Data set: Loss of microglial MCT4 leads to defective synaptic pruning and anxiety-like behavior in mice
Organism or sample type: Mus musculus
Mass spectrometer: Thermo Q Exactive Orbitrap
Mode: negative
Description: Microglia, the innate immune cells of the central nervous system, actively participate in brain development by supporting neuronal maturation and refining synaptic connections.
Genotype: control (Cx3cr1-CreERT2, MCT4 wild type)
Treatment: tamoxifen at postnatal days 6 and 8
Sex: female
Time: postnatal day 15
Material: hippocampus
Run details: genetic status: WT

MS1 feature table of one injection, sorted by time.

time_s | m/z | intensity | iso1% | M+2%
208 | 751.547 | 6.4e3 | - | -
208 | 739.510 | 5.5e3 | - | -
208 | 379.252 | 5.1e4 | - | -
208 | 589.468 | 8.2e3 | - | -
208 | 213.076 | 8.1e3 | - | -
208 | 77.013 | 6.4e3 | - | -
208 | 207.011 | 5.9e3 | - | -
208 | 742.538 | 5.8e3 | - | -
209 | 445.371 | 3.6e4 | 36 | -
209 | 319.240 | 2.7e4 | - | -
209 | 329.270 | 1.5e4 | - | -
209 | 321.238 | 8.7e3 | - | -
209 | 758.659 | 6.9e3 | - | -
209 | 179.056 | 5.7e3 | - | -
209 | 339.199 | 4.5e4 | - | -
209 | 227.041 | 8.9e3 | - | -
209 | 369.257 | 8.2e3 | - | -
209 | 844.547 | 7.9e3 | - | -
209 | 132.899 | 7.9e3 | - | -
209 | 73.028 | 6.8e3 | - | -
209 | 789.527 | 6.5e3 | - | -
209 | 369.267 | 6.4e3 | - | -
209 | 537.383 | 6.1e3 | - | -
209 | 115.002 | 6.1e3 | - | -
210 | 121.028 | 5.4e4 | - | -
210 | 293.179 | 3.2e4 | - | -
210 | 766.512 | 9.1e3 | - | -
210 | 387.293 | 6.7e3 | - | -
210 | 313.165 | 5.4e3 | - | -
210 | 309.280 | 5.8e4 | 24 | -
210 | 105.044 | 5.3e4 | - | -
210 | 188.057 | 2.6e4 | - | -
210 | 125.034 | 1.3e4 | - | -
210 | 216.088 | 1.3e4 | - | -
210 | 121.059 | 1.2e4 | - | -
210 | 119.043 | 1.1e4 | - | -
210 | 226.084 | 1.0e4 | - | -
210 | 93.044 | 9.0e3 | - | -
210 | 172.051 | 9.0e3 | - | -
210 | 173.057 | 8.1e3 | - | -
210 | 221.057 | 7.9e3 | - | -
210 | 148.070 | 7.8e3 | - | -
210 | 117.054 | 7.5e3 | - | -
210 | 243.099 | 7.0e3 | - | -
210 | 485.271 | 6.8e3 | - | -
210 | 110.974 | 6.7e3 | - | -
210 | 191.093 | 6.7e3 | - | -
210 | 164.082 | 6.2e3 | - | -
210 | 127.000 | 5.6e3 | - | -
210 | 276.053 | 5.4e3 | - | -
211 | 123.030 | 3.9e4 | - | -
211 | 326.187 | 1.5e4 | - | -
211 | 161.009 | 1.3e4 | - | -
211 | 238.084 | 9.2e3 | - | -
211 | 219.175 | 5.2e3 | - | -
213 | 103.016 | 3.2e4 | - | -
213 | 157.086 | 5.8e3 | - | -
214 | 117.019 | 8.6e4 | - | -
214 | 118.003 | 8.5e4 | - | -
214 | 159.030 | 7.2e4 | - | -
214 | 145.014 | 6.0e4 | - | -
214 | 143.035 | 6.0e4 | - | -
214 | 158.046 | 5.6e4 | - | -
214 | 132.019 | 5.4e4 | - | -
214 | 133.014 | 5.2e4 | - | -
214 | 89.013 | 4.7e4 | - | -
214 | 119.024 | 4.3e4 | - | -
214 | 110.034 | 4.3e4 | - | -
214 | 144.019 | 4.2e4 | - | -
214 | 119.035 | 4.2e4 | - | -
214 | 156.030 | 3.8e4 | - | -
214 | 146.046 | 3.4e4 | - | -
214 | 133.998 | 2.5e4 | - | -
214 | 123.019 | 2.4e4 | - | -
214 | 128.011 | 2.2e4 | - | -
214 | 144.043 | 1.9e4 | - | -
214 | 160.050 | 1.8e4 | - | -
214 | 148.014 | 1.8e4 | - | -
214 | 135.019 | 1.7e4 | - | -
214 | 132.030 | 1.7e4 | - | -
214 | 131.011 | 1.6e4 | - | -
214 | 166.015 | 1.6e4 | - | -
214 | 121.003 | 1.5e4 | - | -
214 | 175.025 | 1.5e4 | - | -
214 | 149.009 | 1.4e4 | - | -
214 | 181.051 | 1.3e4 | - | -
214 | 209.057 | 1.2e4 | - | -
214 | 195.041 | 1.2e4 | - | -
214 | 212.057 | 1.2e4 | - | -
214 | 160.014 | 1.2e4 | - | -
214 | 213.052 | 1.2e4 | - | -
214 | 158.054 | 1.1e4 | - | -
214 | 146.022 | 1.1e4 | - | -
214 | 199.036 | 9.4e3 | - | -
214 | 225.052 | 8.6e3 | - | -
214 | 155.022 | 8.4e3 | - | -
214 | 154.040 | 8.3e3 | - | -
214 | 223.037 | 7.5e3 | - | -
214 | 129.044 | 7.1e3 | - | -
214 | 201.052 | 6.9e3 | - | -
214 | 144.055 | 4.1e4 | - | -
214 | 169.051 | 2.8e4 | - | -
214 | 156.055 | 2.1e4 | - | -
214 | 210.078 | 1.9e4 | - | -
214 | 158.009 | 1.8e4 | - | -
214 | 183.030 | 1.7e4 | - | -
214 | 129.032 | 1.6e4 | - | -
214 | 162.030 | 1.3e4 | - | -
214 | 148.033 | 1.2e4 | - | -
214 | 119.047 | 1.1e4 | - | -
214 | 190.036 | 1.1e4 | - | -
214 | 197.046 | 9.1e3 | - | -
214 | 210.041 | 8.7e3 | - | -
214 | 133.027 | 7.3e3 | - | -
214 | 226.073 | 5.6e3 | - | -
214 | 215.068 | 5.5e3 | - | -
215 | 403.288 | 5.7e3 | - | -
216 | 409.311 | 2.1e4 | - | -
217 | 100.998 | 9.7e4 | - | -
217 | 97.003 | 6.7e4 | - | -
217 | 121.998 | 3.0e4 | - | -
217 | 115.013 | 2.5e4 | - | -
217 | 79.016 | 1.6e4 | - | -
217 | 165.040 | 1.5e4 | - | -
217 | 85.003 | 1.3e4 | - | -
217 | 91.012 | 1.1e4 | - | -
217 | 107.995 | 1.0e4 | - | -
217 | 99.990 | 8.4e3 | - | -
217 | 139.025 | 8.3e3 | - | -
217 | 100.014 | 7.2e3 | - | -
217 | 137.009 | 7.2e3 | - | -
217 | 123.006 | 7.1e3 | - | -
217 | 122.054 | 6.8e3 | - | -
217 | 68.013 | 4.4e4 | - | -
217 | 276.029 | 3.9e4 | - | -
217 | 118.917 | 1.6e4 | - | -
217 | 279.029 | 1.2e4 | - | -
217 | 116.971 | 9.5e3 | - | -
217 | 248.034 | 9.1e3 | - | -
217 | 793.533 | 7.6e3 | - | -
218 | 369.257 | 7.7e3 | - | -
218 | 485.271 | 6.2e3 | - | -
218 | 94.003 | 6.1e4 | - | -
218 | 80.000 | 5.1e4 | - | -
218 | 66.008 | 5.0e4 | - | -
218 | 65.997 | 4.1e4 | - | -
218 | 109.003 | 3.1e4 | - | -
218 | 138.029 | 2.6e4 | - | -
218 | 96.008 | 2.6e4 | - | -
218 | 79.029 | 2.2e4 | - | -
218 | 98.034 | 2.0e4 | - | -
218 | 127.014 | 6.2e3 | - | -
218 | 109.014 | 6.1e3 | - | -
218 | 257.139 | 5.9e3 | - | -
218 | 77.013 | 5.8e3 | - | -
218 | 156.000 | 5.1e3 | - | -
219 | 69.008 | 6.9e4 | - | -
219 | 95.024 | 5.0e4 | - | -
219 | 102.008 | 4.2e4 | - | -
219 | 107.011 | 3.4e4 | - | -
219 | 121.014 | 2.2e4 | - | -
219 | 84.007 | 2.0e4 | - | -
219 | 111.018 | 2.6e4 | - | -
219 | 144.030 | 1.7e4 | - | -
219 | 114.008 | 1.2e4 | - | -
219 | 105.008 | 7.9e3 | - | -
219 | 187.025 | 6.3e3 | - | -
219 | 158.022 | 6.2e3 | - | -
219 | 160.038 | 6.0e3 | - | -
220 | 161.082 | 3.0e4 | - | -
220 | 148.061 | 1.7e4 | - | -
220 | 190.072 | 1.2e4 | - | -
220 | 152.045 | 9.5e3 | - | -
220 | 204.088 | 7.2e3 | - | -
220 | 228.088 | 7.0e3 | - | -
220 | 151.061 | 6.3e3 | - | -
220 | 224.093 | 6.1e3 | - | -
220 | 172.062 | 8.1e4 | - | -
220 | 171.066 | 6.9e4 | - | -
220 | 198.078 | 3.9e4 | - | -
220 | 213.089 | 3.6e4 | - | -
220 | 107.036 | 2.9e4 | - | -
220 | 205.072 | 2.2e4 | - | -
220 | 167.035 | 2.0e4 | - | -
220 | 199.073 | 1.8e4 | - | -
220 | 189.077 | 1.7e4 | - | -
220 | 237.089 | 1.6e4 | - | -
220 | 188.093 | 1.6e4 | - | -
220 | 201.088 | 1.2e4 | - | -
220 | 158.071 | 1.1e4 | - | -
220 | 588.341 | 1.0e4 | - | -
220 | 202.036 | 9.9e3 | - | -
220 | 207.042 | 9.2e3 | - | -
220 | 238.084 | 9.1e3 | - | -
220 | 266.116 | 7.5e3 | - | -
220 | 191.093 | 7.3e3 | - | -
220 | 229.084 | 7.2e3 | - | -
220 | 210.041 | 6.7e3 | - | -
220 | 216.052 | 6.6e3 | - | -
221 | 147.066 | 7.7e4 | - | -
221 | 107.024 | 6.7e4 | - | -
221 | 175.061 | 2.6e4 | - | -
221 | 158.035 | 2.4e4 | - | -
221 | 171.030 | 2.4e4 | - | -
221 | 150.030 | 2.2e4 | - | -
221 | 133.039 | 1.9e4 | - | -
221 | 197.057 | 1.7e4 | - | -
221 | 94.040 | 1.6e4 | - | -
221 | 162.066 | 1.5e4 | - | -
221 | 96.019 | 1.3e4 | - | -
221 | 227.104 | 1.3e4 | - | -
221 | 128.024 | 1.2e4 | - | -
221 | 135.055 | 8.5e3 | - | -
221 | 191.056 | 6.9e3 | - | -
223 | 99.924 | 1.7e4 | - | -
223 | 136.862 | 1.4e4 | - | -
223 | 569.328 | 9.3e3 | - | -
223 | 677.549 | 6.6e4 | 49 | 38
223 | 98.023 | 5.9e4 | - | -
223 | 130.930 | 4.2e4 | - | -
223 | 443.242 | 4.0e4 | 27 | 44
223 | 112.998 | 2.0e4 | - | -
223 | 158.870 | 1.9e4 | - | -
223 | 132.928 | 1.7e4 | - | -
223 | 149.904 | 1.6e4 | - | -
223 | 653.458 | 1.4e4 | - | -
223 | 393.296 | 1.1e4 | - | -
223 | 755.526 | 1.0e4 | - | -
223 | 224.067 | 9.2e3 | - | -
223 | 361.278 | 9.0e3 | - | -
223 | 485.271 | 7.2e3 | - | -
224 | 245.103 | 6.2e4 | - | -
224 | 593.373 | 4.6e4 | 38 | -
224 | 248.080 | 4.1e4 | - | -
224 | 97.064 | 3.4e4 | - | -
224 | 117.054 | 3.4e4 | - | -
224 | 365.164 | 3.1e4 | - | -
224 | 180.033 | 2.5e4 | - | -
224 | 284.267 | 2.3e4 | - | -
224 | 241.217 | 1.7e4 | - | -
224 | 279.233 | 1.5e4 | - | -
224 | 299.113 | 1.5e4 | - | -
224 | 297.243 | 1.4e4 | - | -
224 | 139.937 | 1.4e4 | - | -
224 | 387.293 | 1.2e4 | - | -
224 | 371.137 | 1.1e4 | - | -
224 | 152.001 | 9.4e3 | - | -
224 | 748.528 | 8.6e4 | 50 | -
224 | 746.513 | 8.5e4 | 49 | -
224 | 87.007 | 8.4e4 | - | -
224 | 467.286 | 7.6e4 | 32 | -
224 | 143.070 | 6.8e4 | - | -
224 | 816.531 | 6.6e4 | 47 | 35
224 | 774.544 | 6.5e4 | 46 | -
224 | 738.508 | 6.3e4 | 47 | -
224 | 790.534 | 6.1e4 | 35 | 30
224 | 173.045 | 5.6e4 | - | -
224 | 750.544 | 5.4e4 | 49 | -
224 | 722.513 | 4.2e4 | 45 | -
224 | 772.528 | 3.8e4 | 48 | -
224 | 834.530 | 3.2e4 | 55 | -
224 | 425.185 | 3.1e4 | - | -
224 | 742.539 | 2.4e4 | - | -
224 | 760.491 | 2.4e4 | - | -
224 | 461.349 | 2.3e4 | - | -
224 | 611.383 | 2.1e4 | - | -
224 | 547.421 | 2.0e4 | - | -
224 | 453.271 | 1.9e4 | - | -
224 | 407.265 | 1.9e4 | - | -
224 | 111.007 | 1.8e4 | - | -
224 | 239.092 | 1.6e4 | - | -
224 | 240.081 | 1.3e4 | - | -
224 | 641.570 | 1.2e4 | - | -
224 | 403.288 | 1.1e4 | - | -
224 | 227.068 | 8.8e3 | - | -
224 | 776.545 | 8.7e4 | 51 | -
224 | 473.384 | 8.1e4 | 31 | -
224 | 818.590 | 7.2e4 | 41 | -
224 | 201.076 | 6.3e4 | - | -
224 | 306.040 | 5.8e4 | - | -
224 | 852.575 | 5.6e4 | 45 | -
224 | 687.578 | 5.1e4 | 44 | -
224 | 242.985 | 4.9e4 | - | -
224 | 850.560 | 4.6e4 | 57 | -
224 | 844.607 | 4.5e4 | 61 | -
224 | 200.985 | 3.9e4 | - | -
224 | 802.560 | 3.9e4 | 48 | -
224 | 892.606 | 3.6e4 | 58 | -
224 | 890.591 | 3.5e4 | 55 | -
224 | 617.482 | 3.3e4 | - | -
224 | 173.056 | 3.3e4 | - | -
224 | 187.060 | 3.2e4 | - | -
224 | 213.076 | 3.2e4 | - | -
224 | 116.034 | 3.2e4 | - | -
224 | 287.113 | 2.9e4 | - | -
224 | 241.108 | 2.7e4 | - | -
224 | 403.324 | 2.7e4 | - | -
224 | 787.597 | 2.7e4 | 66 | -
224 | 243.087 | 2.5e4 | - | -
224 | 449.294 | 2.5e4 | - | -
224 | 842.542 | 2.4e4 | - | -
224 | 229.071 | 2.4e4 | - | -
224 | 289.129 | 2.2e4 | - | -
224 | 99.044 | 2.1e4 | - | -
224 | 112.014 | 2.1e4 | - | -
224 | 227.092 | 2.0e4 | - | -
224 | 102.018 | 2.0e4 | - | -
224 | 331.140 | 1.9e4 | - | -
224 | 259.082 | 1.9e4 | - | -
224 | 882.529 | 1.9e4 | - | -
224 | 185.045 | 1.8e4 | - | -
224 | 139.075 | 1.8e4 | - | -
224 | 579.357 | 1.7e4 | - | -
224 | 244.982 | 1.7e4 | - | -
224 | 359.171 | 1.7e4 | - | -
224 | 125.059 | 1.7e4 | - | -
224 | 295.024 | 1.5e4 | - | -
224 | 313.129 | 1.3e4 | - | -
224 | 199.061 | 1.3e4 | - | -
224 | 247.118 | 1.2e4 | - | -
224 | 285.098 | 1.2e4 | - | -
224 | 343.140 | 1.0e4 | - | -
225 | 127.075 | 8.9e4 | - | -
225 | 207.105 | 8.4e4 | - | -
225 | 135.030 | 6.6e4 | - | -
225 | 103.039 | 5.0e4 | - | -
225 | 273.134 | 3.9e4 | - | -
225 | 229.108 | 3.8e4 | - | -
225 | 153.867 | 3.8e4 | - | -
225 | 257.103 | 3.7e4 | - | -
225 | 170.045 | 3.7e4 | - | -
225 | 273.098 | 3.4e4 | - | -
225 | 231.123 | 3.4e4 | - | -
225 | 137.034 | 2.6e4 | - | -
225 | 185.081 | 2.5e4 | - | -
225 | 301.129 | 2.4e4 | - | -
225 | 315.145 | 2.4e4 | - | -
225 | 271.119 | 2.4e4 | - | -
225 | 580.361 | 2.3e4 | - | -
225 | 130.050 | 2.2e4 | - | -
225 | 219.175 | 1.9e4 | - | -
225 | 411.169 | 1.9e4 | - | -
225 | 317.124 | 1.8e4 | - | -
225 | 345.155 | 1.8e4 | - | -
225 | 329.160 | 1.8e4 | - | -
225 | 285.134 | 1.7e4 | - | -
225 | 125.023 | 1.7e4 | - | -
225 | 197.081 | 1.4e4 | - | -
225 | 237.098 | 1.4e4 | - | -
225 | 317.160 | 1.3e4 | - | -
225 | 135.044 | 1.3e4 | - | -
225 | 303.108 | 1.2e4 | - | -
225 | 283.118 | 1.1e4 | - | -
225 | 261.098 | 9.8e3 | - | -
225 | 389.182 | 9.5e3 | - | -
225 | 331.176 | 8.1e3 | - | -
225 | 112.984 | 8.1e4 | - | -
225 | 277.051 | 6.1e4 | - | -
225 | 130.956 | 4.5e4 | - | -
225 | 285.083 | 4.4e4 | - | -
225 | 92.926 | 2.9e4 | - | -
225 | 94.924 | 2.3e4 | - | -
225 | 536.380 | 2.3e4 | - | -
225 | 419.151 | 1.7e4 | - | -
226 | 212.926 | 9.3e4 | - | -
226 | 132.866 | 9.1e4 | - | -
226 | 215.128 | 8.8e4 | - | -
226 | 162.841 | 8.7e4 | - | -
226 | 164.839 | 7.2e4 | - | -
226 | 211.928 | 7.0e4 | - | -
226 | 259.118 | 6.7e4 | - | -
226 | 168.988 | 6.6e4 | - | -
226 | 144.922 | 5.9e4 | - | -
226 | 130.943 | 5.8e4 | - | -
226 | 134.864 | 5.7e4 | - | -
226 | 135.970 | 5.5e4 | - | -
226 | 196.024 | 3.9e4 | - | -
226 | 199.097 | 3.8e4 | - | -
226 | 243.123 | 3.7e4 | - | -
226 | 257.139 | 3.4e4 | - | -
226 | 142.974 | 2.9e4 | - | -
226 | 270.942 | 2.8e4 | - | -
226 | 137.023 | 2.6e4 | - | -
226 | 131.070 | 2.5e4 | - | -
226 | 213.113 | 2.5e4 | - | -
226 | 112.987 | 2.4e4 | - | -
226 | 155.107 | 2.1e4 | - | -
226 | 275.114 | 2.1e4 | - | -
226 | 255.087 | 2.0e4 | - | -
226 | 75.007 | 8.9e4 | - | -
226 | 129.018 | 8.6e4 | - | -
226 | 120.921 | 7.9e4 | - | -
226 | 127.039 | 7.1e4 | - | -
226 | 229.144 | 7.0e4 | - | -
226 | 174.991 | 6.2e4 | - | -
226 | 283.191 | 6.1e4 | - | -
226 | 115.002 | 5.5e4 | - | -
226 | 161.912 | 5.5e4 | - | -
226 | 241.144 | 5.3e4 | - | -
226 | 213.149 | 5.1e4 | - | -
